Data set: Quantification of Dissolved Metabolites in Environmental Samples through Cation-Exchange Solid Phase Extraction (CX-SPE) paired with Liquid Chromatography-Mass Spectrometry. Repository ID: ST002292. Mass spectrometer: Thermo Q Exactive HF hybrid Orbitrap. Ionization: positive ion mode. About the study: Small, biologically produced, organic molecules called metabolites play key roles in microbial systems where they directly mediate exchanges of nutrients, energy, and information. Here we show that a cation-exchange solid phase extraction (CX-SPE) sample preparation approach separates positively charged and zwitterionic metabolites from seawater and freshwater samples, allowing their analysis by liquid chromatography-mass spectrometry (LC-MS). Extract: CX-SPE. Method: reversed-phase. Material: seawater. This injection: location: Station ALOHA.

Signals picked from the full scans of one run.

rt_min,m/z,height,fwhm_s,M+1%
7.21,241.086,6.9e5,3,14
7.23,158.154,1.5e6,4,9
7.23,212.165,5.3e5,3,11
7.24,209.060,1.3e6,3,13
7.24,440.153,7.7e5,3,31
7.24,405.116,7.0e5,3,22
7.25,439.121,1.8e6,2,27
7.25,421.111,1.1e6,2,24
7.25,456.148,1.1e6,2,28
7.25,215.107,8.3e5,3,15
7.29,207.084,6.0e5,3,13
7.30,187.075,3.1e6,3,13
7.33,181.122,5.3e5,7,11
7.39,251.070,5.4e5,3,18
7.40,223.115,5.6e5,6,15
7.43,194.154,6.1e5,3,12
7.46,219.102,9.9e5,3,13
7.48,249.112,6.7e5,3,17
7.49,149.023,6.8e5,3,7
7.50,104.031,6.8e5,167,-
7.50,102.034,2.6e7,179,-
7.50,102.536,2.3e6,172,-
7.51,196.170,5.3e7,3,13
7.51,241.227,8.1e5,3,15
7.52,180.044,1.5e6,82,6
7.53,94.046,7.2e5,129,-
7.55,158.154,6.5e5,3,10
7.55,336.196,4.2e6,3,22
7.55,219.102,9.5e5,3,14
7.55,261.149,5.4e5,4,16
7.56,177.091,2.2e6,4,11
7.57,139.018,1.0e7,154,-
7.57,122.547,9.8e6,119,1
7.57,164.067,7.4e5,135,-
7.58,224.201,1.1e6,10,14
7.59,253.086,7.9e5,3,17
7.65,198.185,2.0e6,3,13
7.65,123.049,1.2e6,112,-
7.69,211.115,5.3e5,3,17
7.71,167.548,1.6e6,3,-
7.71,370.066,6.8e5,6,-
7.71,456.148,5.4e5,2,22
7.72,352.630,7.0e5,4,-
7.72,253.576,2.8e6,5,-
7.72,276.086,7.4e5,4,-
7.73,214.089,3.4e8,3,11
7.73,118.065,6.3e7,3,9
7.73,446.146,2.5e7,3,48
7.73,360.117,1.9e7,4,35
7.73,158.027,1.7e7,3,6
7.73,552.687,1.5e7,3,58
7.73,95.050,7.9e6,3,6
7.73,447.144,4.1e6,3,49
7.73,659.228,2.5e6,2,64
7.73,361.115,2.3e6,4,41
7.73,438.157,2.3e6,3,57
7.73,368.104,2.1e6,3,35
7.73,511.125,1.9e6,3,18
7.73,294.603,1.3e6,4,-
7.73,340.602,1.2e6,4,37
7.73,215.087,1.1e6,3,-
7.73,199.053,8.4e5,3,12
7.73,544.698,7.8e5,2,54
7.73,427.172,7.3e5,2,26
7.73,439.154,5.8e5,2,70
7.73,449.154,5.7e5,3,12
7.73,274.089,2.8e7,5,25
7.73,141.000,1.1e7,4,5
7.73,339.604,9.0e6,4,31
7.73,339.069,4.6e6,5,14
7.73,282.076,3.9e6,4,27
7.73,196.048,3.7e6,6,16
7.73,266.101,2.0e6,5,30
7.73,380.095,1.8e6,4,18
7.73,352.129,1.8e6,3,6
7.73,262.582,1.3e6,4,23
7.73,454.131,1.1e6,3,49
7.73,236.072,9.6e5,4,12
7.73,542.122,8.4e5,4,26
7.73,277.098,6.3e5,3,14
7.73,237.091,6.2e5,2,21
7.74,215.090,2.5e6,3,-
7.74,275.087,2.5e6,5,31
7.74,231.116,2.1e6,4,11
7.74,254.078,7.4e5,3,-
7.74,197.067,9.4e5,4,-
7.74,190.058,6.7e5,6,22
7.75,319.054,3.0e6,6,-
7.75,440.153,1.9e6,2,27
7.75,167.548,1.6e6,3,20
7.75,189.060,1.5e6,6,-
7.75,405.115,1.0e6,2,28
7.75,293.999,7.0e5,6,-
7.75,188.062,2.9e7,7,17
7.75,278.027,3.8e6,7,-
7.75,176.554,1.1e6,6,-
7.76,208.575,7.0e6,6,20
7.76,180.073,2.1e6,7,15
7.76,219.101,5.3e5,4,19
7.77,227.070,6.3e5,3,15
7.78,177.091,9.2e5,3,12
7.79,317.138,5.9e5,3,17
7.82,276.015,1.2e6,12,-
7.84,225.094,2.0e6,4,13
7.84,219.138,3.0e6,3,14
7.91,260.201,5.5e5,4,17
7.92,283.097,9.3e5,3,20
7.93,193.564,1.1e6,5,19
7.96,226.180,2.3e6,4,13
7.96,244.191,2.1e6,4,13
7.97,206.154,7.9e6,3,14
7.98,269.147,1.5e6,3,-
7.98,247.165,1.4e6,3,13
7.98,292.223,8.4e5,3,13
8.02,149.023,2.6e6,4,8
8.02,177.055,9.9e5,4,11
8.02,223.097,7.8e5,4,12
8.04,467.153,6.3e5,4,30
8.06,190.541,5.4e5,3,15
8.09,276.196,8.5e5,3,18
8.14,233.117,2.1e6,3,15
8.16,151.035,5.8e5,363,-
8.19,182.136,6.8e5,74,-
8.19,191.107,5.3e5,4,13
8.23,239.107,6.4e5,3,16
8.25,225.196,7.1e6,23,14
8.27,123.041,1.0e6,316,-
8.31,237.091,8.8e5,3,15
8.32,255.102,1.1e6,3,16
8.37,440.153,5.4e5,3,28
8.40,239.110,9.2e6,3,14
8.40,200.572,2.6e6,3,20
8.40,284.168,2.0e6,3,17
8.40,256.137,1.7e6,3,12
8.45,228.196,2.2e6,9,13
8.46,251.107,1.4e6,3,17
8.46,269.117,8.9e5,3,18
8.46,223.112,6.0e5,3,17
8.48,211.076,6.2e5,3,16
8.56,255.102,6.7e5,4,20
8.56,276.015,2.1e6,7,14
8.56,237.091,9.2e5,3,16
8.66,269.154,2.9e6,3,18
8.68,233.154,9.4e6,3,17
8.72,237.091,3.1e7,3,17
8.72,255.102,2.3e7,3,17
8.72,97.992,5.2e6,327,-
8.72,208.568,4.8e6,3,21
8.72,277.084,1.7e6,3,15
8.72,300.160,1.4e6,2,18
8.72,188.055,9.2e5,3,17
8.72,375.102,7.7e5,3,22
8.72,238.123,6.5e5,3,17
8.72,380.081,5.4e5,3,24
8.73,111.039,3.5e6,249,-
8.74,269.154,2.6e7,5,19
8.74,314.212,1.0e7,5,20
8.74,286.180,3.2e6,3,19
8.74,291.136,1.7e6,5,20
8.74,215.594,8.4e5,5,30
8.75,333.264,6.3e5,3,17
8.76,247.133,3.0e6,3,15
8.77,195.102,9.3e5,4,11
8.77,235.075,5.0e6,3,18
8.77,253.086,3.0e6,3,19
8.77,207.560,9.8e5,3,23
8.83,274.274,8.1e5,9,20
8.87,249.131,1.1e6,4,17
8.92,269.117,7.1e5,3,18
8.96,314.185,8.4e5,3,21
8.99,219.117,6.2e5,3,18
9.01,237.127,1.2e7,3,18
9.01,265.122,7.2e6,3,20
9.01,283.133,5.5e6,3,19
9.01,228.105,4.0e6,3,11
9.01,202.070,2.5e6,3,21
9.01,328.191,1.6e6,3,21
9.01,305.115,1.1e6,3,19
9.01,222.583,6.8e5,3,26
9.02,195.070,5.7e5,3,21
9.06,274.274,9.6e6,4,17
9.09,230.248,7.7e5,4,15
9.09,453.148,7.0e5,3,25
9.11,281.117,9.1e5,3,19
9.11,263.107,6.1e5,3,18
9.12,382.057,1.8e6,4,19
9.18,261.149,5.5e5,3,17
9.24,247.169,9.3e5,4,17
9.25,290.269,1.1e6,4,17
9.38,253.122,1.1e6,3,19
9.40,247.169,8.3e5,5,16
9.42,241.173,8.7e5,9,14
9.42,328.191,1.2e6,3,23
9.43,283.133,9.3e6,3,21
9.43,265.122,6.9e6,3,19
9.43,237.127,2.6e6,3,16
9.43,222.583,1.2e6,3,23
9.43,305.115,9.3e5,3,21
9.52,164.067,8.3e5,380,-
9.58,460.270,2.5e6,3,27
